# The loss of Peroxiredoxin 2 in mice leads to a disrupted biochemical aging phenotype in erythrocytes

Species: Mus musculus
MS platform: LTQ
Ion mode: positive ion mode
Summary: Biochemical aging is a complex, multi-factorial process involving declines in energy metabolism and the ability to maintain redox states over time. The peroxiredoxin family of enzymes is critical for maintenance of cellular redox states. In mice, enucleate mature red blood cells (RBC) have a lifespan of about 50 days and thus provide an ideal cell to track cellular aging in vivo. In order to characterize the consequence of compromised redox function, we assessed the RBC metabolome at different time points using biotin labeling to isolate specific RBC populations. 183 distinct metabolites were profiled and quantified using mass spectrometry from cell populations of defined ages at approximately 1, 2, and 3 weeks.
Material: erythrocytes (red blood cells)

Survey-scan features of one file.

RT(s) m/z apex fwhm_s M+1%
363 822.3 7.3e4 2 46
363 836.1 6.8e4 2 -
363 837.5 6.6e4 3 -
363 547.2 5.9e4 3 -
363 449.7 5.6e4 2 -
363 727.4 5.5e4 5 -
363 721.5 4.5e4 6 66
363 773.4 3.7e4 5 -
363 843.4 3.5e4 3 -
363 522.8 3.4e4 3 -
363 297.3 3.3e4 2 -
363 389.5 3.0e4 4 -
363 883.3 2.8e4 3 -
363 436.5 2.8e4 2 -
363 689.4 2.5e4 4 -
363 791.7 2.5e4 6 -
363 463.3 2.1e4 6 -
363 312.1 2.0e4 6 -
363 778.6 1.8e4 3 -
363 707.4 1.8e4 3 -
363 317.3 1.5e4 4 -
363 257.3 1.5e4 3 -
363 697.1 1.5e4 3 -
364 164.3 4.8e4 3 -
364 546.1 4.8e4 7 -
364 133.1 4.0e4 4 -
364 375.3 2.9e4 3 -
364 388.3 2.4e4 3 -
364 671.9 2.2e4 4 -
364 389.3 2.1e4 4 -
364 261.4 1.7e4 4 -
364 904.8 1.6e4 3 -
364 373.4 1.2e4 2 -
364 673.6 1.1e4 3 -
364 128.4 1.1e4 3 -
364 986.0 1.1e4 3 -
364 852.6 5.0e4 9 -
364 846.3 4.6e4 8 -
364 521.4 4.3e4 3 -
364 832.6 3.8e4 4 -
364 862.7 3.4e4 5 -
364 896.5 2.7e4 4 -
364 676.0 2.7e4 3 -
364 702.7 2.7e4 3 -
364 230.2 2.4e4 7 -
364 400.1 2.3e4 2 -
364 586.4 1.9e4 7 -
364 444.1 1.8e4 2 -
364 248.1 1.8e4 5 -
364 352.5 1.7e4 4 -
364 316.0 1.4e4 3 -
364 374.4 1.4e4 4 -
364 611.9 1.2e4 2 -
365 521.9 5.1e4 5 -
365 854.0 5.1e4 3 80
365 873.8 5.0e4 4 -
365 129.1 4.3e4 7 -
365 437.1 4.1e4 4 -
365 367.3 3.1e4 4 -
365 879.5 3.1e4 4 -
365 368.3 2.9e4 14 -
365 520.1 2.7e4 3 -
365 315.1 1.6e4 2 -
365 685.0 1.4e4 4 -
365 363.2 1.1e4 3 -
365 130.2 5.2e4 10 -
365 846.9 4.4e4 3 -
365 450.1 4.4e4 2 -
365 848.0 4.3e4 5 -
365 160.3 4.3e4 6 -
365 464.0 3.9e4 2 -
365 430.6 3.7e4 2 -
365 900.4 3.0e4 3 -
365 213.0 2.9e4 4 -
365 459.4 2.7e4 4 -
365 448.2 2.4e4 5 -
365 343.3 2.4e4 2 -
365 565.3 2.3e4 5 -
365 690.7 2.2e4 3 -
365 134.2 2.0e4 5 -
365 860.3 2.0e4 4 -
365 293.2 1.9e4 5 -
365 929.3 1.8e4 2 -
365 667.6 1.8e4 3 -
365 927.5 1.8e4 2 -
365 274.2 1.7e4 9 -
365 286.1 1.7e4 10 -
365 913.8 1.7e4 2 -
365 285.3 1.6e4 7 -
365 874.5 6.8e4 7 -
365 722.8 4.7e4 2 -
365 646.7 3.9e4 4 -
365 844.8 3.6e4 4 -
365 537.9 3.5e4 2 -
365 268.2 3.4e4 5 -
365 438.2 2.5e4 3 -
365 236.3 2.4e4 3 -
365 381.3 2.3e4 5 -
365 466.2 2.3e4 4 -
365 887.4 2.2e4 3 -
365 739.2 2.2e4 5 -
365 377.3 2.2e4 4 -
365 345.4 2.1e4 7 -
365 590.5 1.9e4 6 -
365 725.6 1.7e4 4 -
365 313.1 1.6e4 3 -
365 288.0 1.5e4 2 -
365 683.2 1.4e4 6 -
365 266.1 1.3e4 6 -
365 254.3 1.2e4 5 -
366 648.2 7.3e4 11 -
366 831.3 6.1e4 3 -
366 840.3 4.6e4 2 -
366 517.2 3.9e4 3 -
366 768.4 3.9e4 3 -
366 415.4 3.2e4 4 -
366 446.2 3.2e4 6 -
366 635.1 3.0e4 2 -
366 521.1 2.8e4 5 -
366 240.1 2.8e4 16 -
366 536.2 2.7e4 3 -
366 747.6 2.6e4 3 -
366 491.1 2.5e4 4 -
366 789.0 2.4e4 3 -
366 710.7 2.2e4 4 -
366 601.4 1.9e4 3 -
366 630.5 1.7e4 7 -
366 247.2 1.2e4 4 -
366 835.0 7.4e4 4 -
366 507.3 5.8e4 8 47
366 447.2 4.8e4 5 -
366 844.3 4.4e4 2 -
366 470.3 3.9e4 6 -
366 842.5 3.7e4 9 -
366 666.4 3.4e4 3 -
366 475.3 3.1e4 9 -
366 220.9 2.8e4 6 -
366 542.3 2.8e4 6 -
366 380.2 2.4e4 10 -
366 402.4 1.9e4 5 -
366 226.3 1.9e4 6 -
366 242.2 1.9e4 8 -
366 849.2 1.8e4 3 -
366 752.4 1.8e4 6 -
366 793.6 1.7e4 4 -
366 905.4 1.7e4 5 -
367 681.3 6.9e4 5 -
367 649.3 5.2e4 5 -
367 194.2 4.4e4 4 -
367 647.7 4.2e4 3 -
367 490.2 4.0e4 7 -
367 199.8 4.0e4 6 -
367 103.2 3.9e4 20 -
367 148.3 3.8e4 4 -
367 838.3 3.7e4 4 -
367 385.4 3.3e4 6 -
367 331.8 3.3e4 7 -
367 847.4 3.2e4 2 -
367 652.4 2.9e4 5 -
367 477.3 2.9e4 5 -
367 665.3 2.7e4 2 -
367 399.1 2.4e4 5 -
367 300.2 2.4e4 7 -
367 443.1 2.3e4 5 -
367 725.3 2.1e4 4 -
367 251.2 2.0e4 7 -
367 671.0 1.9e4 5 -
367 219.3 1.8e4 3 -
367 451.2 1.6e4 2 -
367 775.2 1.6e4 2 -
367 221.6 1.4e4 4 -
367 709.9 9.5e3 5 -
367 467.3 5.5e4 6 -
367 218.4 4.8e4 3 -
367 336.9 4.5e4 12 -
367 328.1 3.9e4 7 -
367 839.5 3.7e4 2 -
367 322.4 3.7e4 4 -
367 866.4 2.9e4 4 -
367 871.9 2.9e4 3 -
367 621.7 2.9e4 4 -
367 798.0 2.7e4 3 -
367 642.6 2.6e4 3 -
367 290.1 2.6e4 5 -
367 233.1 2.6e4 5 -
367 292.0 2.2e4 4 -
367 334.1 2.1e4 10 -
367 609.8 1.9e4 6 -
367 591.6 1.8e4 9 -
367 677.3 1.7e4 4 -
367 698.4 1.6e4 4 -
367 435.1 5.9e4 3 -
367 192.0 3.9e4 8 -
367 259.1 3.4e4 3 -
367 722.0 3.2e4 3 -
367 879.1 3.0e4 11 -
367 232.1 2.7e4 7 -
367 655.9 2.5e4 4 -
367 689.0 2.4e4 3 -
367 344.2 2.2e4 13 -
367 792.9 2.0e4 4 -
367 281.2 1.8e4 5 -
367 338.9 1.7e4 3 -
368 256.2 2.9e4 13 -
368 903.5 2.8e4 6 -
368 342.4 1.8e4 5 -
368 552.2 1.7e4 3 -
368 501.3 1.4e4 3 -
368 820.6 6.2e4 3 -
368 323.5 5.1e4 3 -
368 332.8 5.0e4 6 -
368 822.7 4.8e4 4 -
368 814.1 4.3e4 3 -
368 873.8 4.1e4 3 -
368 872.6 3.8e4 4 -
368 352.3 3.6e4 2 -
368 439.3 3.2e4 4 -
368 189.0 3.0e4 8 -
368 620.5 2.9e4 4 -
368 882.7 2.9e4 6 -
368 305.9 2.8e4 12 -
368 836.6 2.8e4 4 -
368 618.0 2.8e4 5 -
368 340.4 2.7e4 7 -
368 493.8 2.6e4 6 -
368 255.3 2.5e4 7 -
368 745.4 2.4e4 4 -
368 899.5 2.3e4 2 90
368 158.2 2.3e4 7 -
368 710.3 2.3e4 3 -
368 253.2 2.3e4 7 -
368 530.4 1.9e4 10 -
368 321.1 1.9e4 3 -
368 635.2 1.7e4 5 -
368 566.5 1.6e4 4 -
368 228.2 1.5e4 6 -
369 615.7 6.5e4 2 37
369 224.0 6.0e4 14 -
369 638.0 5.1e4 3 -
369 841.7 3.2e4 8 -
369 361.4 3.1e4 7 -
369 640.3 2.8e4 7 -
369 897.8 2.5e4 4 -
369 239.2 2.3e4 12 -
369 444.2 2.3e4 6 -
369 705.7 2.2e4 4 -
369 250.2 2.1e4 2 -
369 680.4 2.1e4 4 -
369 644.5 1.8e4 2 -
369 665.9 1.5e4 3 -
369 513.6 1.2e4 2 -
369 875.7 7.2e4 3 -
369 390.4 5.7e4 8 -
369 489.3 4.2e4 3 -
369 883.2 3.1e4 4 -
369 415.1 2.7e4 5 -
369 378.3 2.2e4 11 -
369 697.2 2.2e4 4 -
369 537.2 2.2e4 3 -
369 885.5 2.1e4 6 -
369 922.8 2.1e4 3 -
369 237.1 2.1e4 7 -
369 724.3 2.1e4 4 -
369 438.3 1.8e4 3 -
369 558.0 1.6e4 9 -
370 302.3 5.3e4 2 -
370 554.3 5.1e4 6 -
370 902.5 4.8e4 12 -
370 338.1 4.2e4 7 -
370 362.2 3.4e4 8 -
370 913.6 3.2e4 3 -
370 605.2 3.1e4 4 -
370 907.0 2.9e4 3 -
370 612.6 2.7e4 4 -
370 679.4 2.6e4 10 -
370 404.3 2.6e4 5 -
370 634.1 2.6e4 7 -
370 737.2 2.6e4 3 -
370 289.1 2.4e4 9 -
370 884.6 2.2e4 7 -
370 761.7 2.2e4 2 -
370 668.2 2.2e4 7 -
370 925.4 2.1e4 4 -
370 618.4 2.1e4 3 -
370 895.5 2.0e4 4 -
370 848.9 2.0e4 3 -
370 718.3 1.8e4 4 -
370 497.1 1.8e4 5 -
370 567.7 1.5e4 2 -
370 579.6 1.2e4 3 -
370 304.0 5.3e4 11 -
370 400.4 5.3e4 5 -
370 480.2 5.2e4 4 -
370 510.3 4.9e4 6 -
370 594.6 4.8e4 4 -
370 405.1 4.8e4 4 -
370 296.0 4.3e4 7 -
370 220.3 3.7e4 7 -
370 305.0 3.6e4 4 -
370 318.1 3.4e4 13 -
370 845.1 3.2e4 3 -
370 315.2 2.7e4 8 -
370 377.3 2.6e4 5 -
370 547.7 2.4e4 3 -
370 604.6 2.4e4 3 -
370 700.4 2.4e4 6 -
370 760.6 2.1e4 3 -
370 664.8 2.0e4 4 -
370 379.4 1.9e4 8 -
370 463.9 1.8e4 2 -
370 642.3 1.3e4 5 -
370 800.4 7.2e4 4 -
370 549.4 5.7e4 3 -
370 400.9 5.2e4 3 -
370 571.5 5.2e4 2 55
370 429.4 5.0e4 5 -
370 509.8 4.6e4 3 -
370 336.3 4.6e4 7 -
370 384.4 3.9e4 6 -
370 853.4 3.9e4 3 -
370 227.0 3.1e4 2 -
370 284.1 2.5e4 9 -
370 608.5 2.5e4 3 -
370 334.9 2.3e4 10 -
370 561.0 2.3e4 3 -
370 252.1 2.3e4 5 -
370 369.2 2.2e4 9 -
370 243.0 2.0e4 3 -
370 912.2 1.8e4 2 -
370 790.7 1.6e4 2 -
370 626.7 1.5e4 3 -
370 871.5 1.5e4 3 -
370 565.4 1.4e4 2 -
371 278.3 7.4e4 8 -
371 528.1 6.2e4 5 -
371 306.4 5.5e4 4 -
371 611.9 4.9e4 2 -
371 593.3 4.9e4 3 -
371 506.2 4.1e4 9 -
371 508.7 3.8e4 7 -
371 722.8 3.8e4 2 -
371 512.0 3.3e4 2 -
371 561.8 3.1e4 3 -
371 531.7 2.9e4 2 -
371 442.4 2.8e4 3 -
371 729.8 2.8e4 6 -
371 645.4 2.5e4 4 -
371 311.1 2.4e4 3 -
371 562.8 2.3e4 4 -
371 366.4 2.3e4 6 -
371 383.5 2.2e4 4 -
371 283.0 2.2e4 15 -
371 614.1 2.1e4 5 -
371 458.1 1.9e4 9 -
371 777.1 1.9e4 3 -
371 850.5 5.3e4 7 -
371 527.2 5.2e4 11 -
371 822.5 5.0e4 2 -
371 837.0 4.3e4 4 -
371 773.7 3.8e4 4 -
371 727.4 3.6e4 2 -
371 524.7 3.5e4 11 -
371 383.3 3.0e4 8 -
371 510.9 2.8e4 4 -
371 797.4 2.6e4 10 -
371 739.8 1.9e4 4 -
371 573.2 1.7e4 3 -
371 559.6 1.2e4 3 -
372 719.9 4.8e4 3 -
372 854.4 4.8e4 2 -
372 799.5 4.1e4 4 -
372 711.6 4.0e4 2 -
372 540.3 3.5e4 3 -
372 170.2 3.5e4 5 -
372 716.3 3.4e4 7 -
372 333.1 3.4e4 3 -
372 387.7 2.9e4 6 -
372 190.1 2.7e4 18 -
372 321.0 2.7e4 3 -
372 386.5 2.5e4 3 -
372 584.1 2.5e4 12 -
372 926.6 2.4e4 3 -
372 248.1 2.1e4 14 -
372 263.0 2.0e4 9 -
372 478.6 1.8e4 5 -
372 514.2 1.8e4 6 -
372 372.2 1.7e4 3 -
372 947.3 1.5e4 4 -
372 671.5 1.3e4 5 -
372 379.8 7.2e4 2 -
372 356.3 5.9e4 14 -
372 402.4 4.3e4 5 -
372 222.3 4.0e4 3 -
372 774.4 3.6e4 8 -
372 388.3 3.6e4 6 -
372 517.1 3.5e4 4 -
372 451.1 3.2e4 4 -
372 914.2 2.7e4 9 -
372 281.1 2.6e4 16 -
372 541.8 2.5e4 5 -
